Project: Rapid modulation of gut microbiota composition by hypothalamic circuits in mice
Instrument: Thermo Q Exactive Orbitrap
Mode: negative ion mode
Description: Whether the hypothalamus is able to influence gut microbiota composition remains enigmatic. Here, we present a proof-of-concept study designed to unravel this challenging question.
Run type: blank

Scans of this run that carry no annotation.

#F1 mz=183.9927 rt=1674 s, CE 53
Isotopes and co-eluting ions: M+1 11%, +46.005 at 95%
68.9958   100; 69.9991   43; 91.9892   7; 105.0452   4; 112.9871   6; 113.9906   26; 137.9061   5

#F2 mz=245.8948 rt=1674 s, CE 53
61.9883   100

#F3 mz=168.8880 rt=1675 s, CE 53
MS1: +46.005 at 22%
59.9206   10; 61.9883   87; 84.0886   14; 122.8958   100; 133.0601   12

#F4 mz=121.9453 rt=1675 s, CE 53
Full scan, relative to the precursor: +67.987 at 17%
50.2447   4; 50.5116   4; 61.9883   100; 62.2382   4; 63.7118   5; 91.9902   7; 94.0308   7

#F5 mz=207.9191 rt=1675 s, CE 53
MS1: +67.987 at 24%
61.9885   100; 68.9958   84; 175.9250   63; 206.1992   70

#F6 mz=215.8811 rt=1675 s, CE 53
61.9883   100; 62.9855   7; 62.9926   7; 91.9931   7; 122.8959   18; 123.8959   79; 177.9037   10

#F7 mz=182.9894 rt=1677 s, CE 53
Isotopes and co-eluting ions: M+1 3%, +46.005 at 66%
68.9958   100; 112.9871   27

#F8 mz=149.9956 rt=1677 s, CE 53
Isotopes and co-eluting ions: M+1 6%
60.6363   28; 74.9940   24; 77.4882   31; 94.8287   32; 106.0061   85; 113.5396   29; 128.6975   28; 149.9957   100

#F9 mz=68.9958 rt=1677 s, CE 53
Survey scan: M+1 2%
52.0833   84; 58.0992   95; 63.8943   79; 66.7351   100; 66.8578   96

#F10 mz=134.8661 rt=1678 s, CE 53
53.4235   5; 61.5568   5; 61.7341   5; 76.7354   6; 82.2968   6; 91.9919   7; 93.9884   6; 134.8668   100

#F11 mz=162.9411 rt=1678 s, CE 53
57.0644   3; 57.0812   4; 61.9884   100; 118.9946   9

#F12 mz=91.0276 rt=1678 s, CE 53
50.4878   88; 65.3581   100; 69.3931   88

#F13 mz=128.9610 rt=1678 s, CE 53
57.7179   10; 61.8119   8; 73.6812   9; 75.7816   10; 77.1272   9; 79.4355   9; 84.9439   100; 121.5465   10; 122.8636   9

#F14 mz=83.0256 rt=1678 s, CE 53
55.8417   8; 61.7097   8; 66.5530   8; 70.5782   11; 74.3034   9; 74.4056   9; 80.9531   9; 83.0256   100

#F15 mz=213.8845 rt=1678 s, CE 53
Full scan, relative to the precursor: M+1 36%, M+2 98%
61.9883   100; 91.9921   4; 103.9215   33; 121.8987   8; 122.8955   8; 137.9491   4; 177.9043   14; 207.8967   3

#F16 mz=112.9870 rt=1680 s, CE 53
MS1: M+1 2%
68.9959   100; 112.9871   4

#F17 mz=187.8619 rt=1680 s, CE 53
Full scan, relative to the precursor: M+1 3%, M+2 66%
61.9883   100; 141.8694   62; 159.8801   43; 187.8623   7

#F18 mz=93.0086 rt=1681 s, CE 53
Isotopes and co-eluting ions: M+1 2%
65.0145   54; 65.9986   36; 72.9349   21; 93.0104   100

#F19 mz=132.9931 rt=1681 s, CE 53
68.9959   100; 91.9921   11; 112.9872   14

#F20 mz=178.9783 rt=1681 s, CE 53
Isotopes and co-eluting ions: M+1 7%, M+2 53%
84.0624   10; 84.9912   100; 111.0864   10; 167.9160   12

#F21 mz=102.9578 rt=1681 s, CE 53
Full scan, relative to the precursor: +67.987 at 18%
59.0136   30; 61.9883   100; 76.6940   24; 85.4092   25; 90.1341   29; 91.9923   81

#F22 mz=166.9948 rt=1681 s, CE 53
56.7045   12; 57.4401   13; 59.4905   11; 59.8190   14; 64.1517   13; 66.4228   14; 68.9959   100; 70.0043   12; 91.9926   18; 113.1928   14; 140.3339   14

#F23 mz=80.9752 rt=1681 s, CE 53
52.4271   100; 65.2129   81; 71.0660   98; 71.3406   88

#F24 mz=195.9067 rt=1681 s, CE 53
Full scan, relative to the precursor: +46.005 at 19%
61.9883   45; 80.6825   6; 81.2442   7; 103.9214   100; 107.6509   8

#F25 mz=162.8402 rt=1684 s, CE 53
52.0584   3; 61.9884   100; 118.9936   9; 162.8407   58

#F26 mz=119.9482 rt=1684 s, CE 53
61.9884   100; 91.9909   3

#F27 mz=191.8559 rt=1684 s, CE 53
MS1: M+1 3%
61.9884   100; 63.9925   6; 92.9991   7; 96.9357   5; 145.8637   58; 156.9975   5; 163.8739   39

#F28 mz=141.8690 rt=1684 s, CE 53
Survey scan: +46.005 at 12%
68.9095   54; 91.9897   100; 113.8572   58; 141.8697   63

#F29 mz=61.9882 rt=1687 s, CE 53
61.9884   100

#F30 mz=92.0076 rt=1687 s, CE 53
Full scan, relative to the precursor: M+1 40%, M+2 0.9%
50.0903   79; 50.6441   90; 54.1024   75; 56.6729   87; 61.4581   100; 76.4156   86

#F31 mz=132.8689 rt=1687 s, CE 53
64.9247   4; 68.9959   100; 75.0910   4; 91.9915   7; 96.9305   7; 111.0641   5; 112.9873   13; 132.8692   75

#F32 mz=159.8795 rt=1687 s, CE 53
61.9883   100; 91.9912   8; 141.8691   27; 159.8799   27

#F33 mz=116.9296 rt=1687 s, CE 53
90.0104   6; 99.9268   100; 116.9299   64

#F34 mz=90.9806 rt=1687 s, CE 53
50.0567   80; 51.9112   73; 51.9707   100; 54.9290   80; 56.9722   84; 56.9754   78; 61.9800   89; 69.0061   82; 75.0248   87; 80.0658   91

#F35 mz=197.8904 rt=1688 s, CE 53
61.9883   100; 68.9959   12; 141.9139   5; 195.0515   4

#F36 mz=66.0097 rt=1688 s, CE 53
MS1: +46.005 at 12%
52.4696   1; 66.0098   100

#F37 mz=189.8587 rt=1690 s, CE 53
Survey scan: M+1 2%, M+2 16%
61.9883   100; 143.8665   57; 161.8771   39; 189.8589   6

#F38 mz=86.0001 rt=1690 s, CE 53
50.9586   6; 56.9385   7; 78.9908   6; 86.0002   100

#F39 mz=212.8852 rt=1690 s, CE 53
61.9883   64; 91.9906   9; 118.1598   3; 120.9003   100; 156.1982   4; 184.9035   12

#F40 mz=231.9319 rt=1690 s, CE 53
61.9883   100; 99.9270   13

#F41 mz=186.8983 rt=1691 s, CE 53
61.9884   100; 122.8956   38; 186.8991   7

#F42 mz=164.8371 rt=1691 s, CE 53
61.9883   41; 76.9974   16; 86.0632   17; 164.8375   100

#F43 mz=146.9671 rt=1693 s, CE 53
61.9884   100

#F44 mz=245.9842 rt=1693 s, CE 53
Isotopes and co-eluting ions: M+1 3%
61.9883   100

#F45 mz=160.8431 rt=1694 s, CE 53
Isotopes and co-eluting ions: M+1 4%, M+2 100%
61.9883   9; 62.9797   6; 91.9889   6; 91.9938   11; 160.8436   100

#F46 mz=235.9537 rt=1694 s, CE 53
61.9884   100

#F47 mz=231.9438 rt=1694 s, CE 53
61.9884   100; 99.9267   14; 146.9672   3

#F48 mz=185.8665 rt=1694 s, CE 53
61.9884   100; 139.8740   68; 139.9043   13; 157.8844   45; 163.0717   9; 185.8665   12

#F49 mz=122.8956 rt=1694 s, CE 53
88.9035   57; 91.9901   100; 97.9018   47; 122.8962   84

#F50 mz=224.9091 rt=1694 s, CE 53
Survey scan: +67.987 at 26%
61.9883   100; 87.9259   48; 103.9217   13; 104.9293   89; 105.9373   11; 115.0030   6; 123.9482   14; 149.0758   6; 180.9194   7

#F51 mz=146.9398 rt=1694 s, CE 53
61.9884   100

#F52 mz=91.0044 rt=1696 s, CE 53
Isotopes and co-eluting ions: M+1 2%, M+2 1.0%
56.9602   79; 57.7194   90; 68.6232   89; 80.0098   100; 83.6930   81

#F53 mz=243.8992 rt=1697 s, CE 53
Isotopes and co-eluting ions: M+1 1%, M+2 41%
61.9883   100; 89.9264   4; 103.9211   4; 243.8993   3

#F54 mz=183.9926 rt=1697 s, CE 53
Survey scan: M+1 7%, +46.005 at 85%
68.9958   100; 69.9992   51; 112.9871   11; 113.9903   27; 135.0374   3; 174.9171   4

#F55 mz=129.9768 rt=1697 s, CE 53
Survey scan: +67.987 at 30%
61.9883   100

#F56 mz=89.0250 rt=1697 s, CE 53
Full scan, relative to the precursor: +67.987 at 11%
52.0206   7; 72.0946   8; 75.9034   8; 80.0781   7; 89.0251   100

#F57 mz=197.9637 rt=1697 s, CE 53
61.9883   100; 68.9960   11; 92.9311   3; 103.9777   4

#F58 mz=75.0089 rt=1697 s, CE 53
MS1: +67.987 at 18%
50.8825   9; 61.8958   10; 69.6772   10; 75.0091   100

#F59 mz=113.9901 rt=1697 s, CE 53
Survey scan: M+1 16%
55.6266   30; 61.5243   30; 68.9959   100; 69.9993   94

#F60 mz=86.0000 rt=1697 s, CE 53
51.1448   100; 53.8196   89

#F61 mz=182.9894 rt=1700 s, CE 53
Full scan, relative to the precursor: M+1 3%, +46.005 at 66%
68.9958   100; 112.9869   29

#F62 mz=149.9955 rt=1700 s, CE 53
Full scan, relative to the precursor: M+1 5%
54.8913   12; 88.9074   15; 106.0058   41; 122.0010   15; 149.9960   100

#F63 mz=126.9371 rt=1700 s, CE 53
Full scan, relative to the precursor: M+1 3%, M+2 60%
68.9838   6; 82.9465   100; 91.9896   9

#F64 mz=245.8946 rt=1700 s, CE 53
61.9884   100

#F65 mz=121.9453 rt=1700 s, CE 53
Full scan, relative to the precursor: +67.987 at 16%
56.4507   3; 61.9884   100; 63.8450   3; 71.8731   4; 94.0307   5; 105.5406   4; 110.9819   4

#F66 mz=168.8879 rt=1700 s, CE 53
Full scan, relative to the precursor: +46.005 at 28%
61.9883   83; 76.9706   10; 84.1179   8; 91.9898   11; 122.8957   100; 126.1315   9

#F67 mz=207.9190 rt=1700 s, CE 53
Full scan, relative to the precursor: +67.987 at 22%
61.9883   80; 68.9960   67; 91.9905   100; 188.9542   51

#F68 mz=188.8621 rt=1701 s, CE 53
53.9674   4; 61.9884   100; 85.0077   6; 91.9930   9; 124.8928   30; 142.8697   15; 160.8809   11

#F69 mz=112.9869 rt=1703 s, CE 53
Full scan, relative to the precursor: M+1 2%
68.9958   100; 112.9871   4

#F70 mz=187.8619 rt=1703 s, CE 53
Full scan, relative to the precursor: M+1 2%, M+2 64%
61.9883   100; 141.8694   65; 159.8800   42; 187.8624   6

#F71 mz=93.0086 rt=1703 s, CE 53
64.0067   23; 65.0147   83; 65.9986   39; 80.9970   22; 85.0269   21; 89.9969   27; 93.0104   100

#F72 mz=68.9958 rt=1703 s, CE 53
51.4559   85; 60.8957   100

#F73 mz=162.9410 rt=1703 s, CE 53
61.9884   100; 67.0506   4; 150.7826   3

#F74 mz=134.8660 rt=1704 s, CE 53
62.9529   5; 91.9892   8; 91.9939   7; 134.8668   100
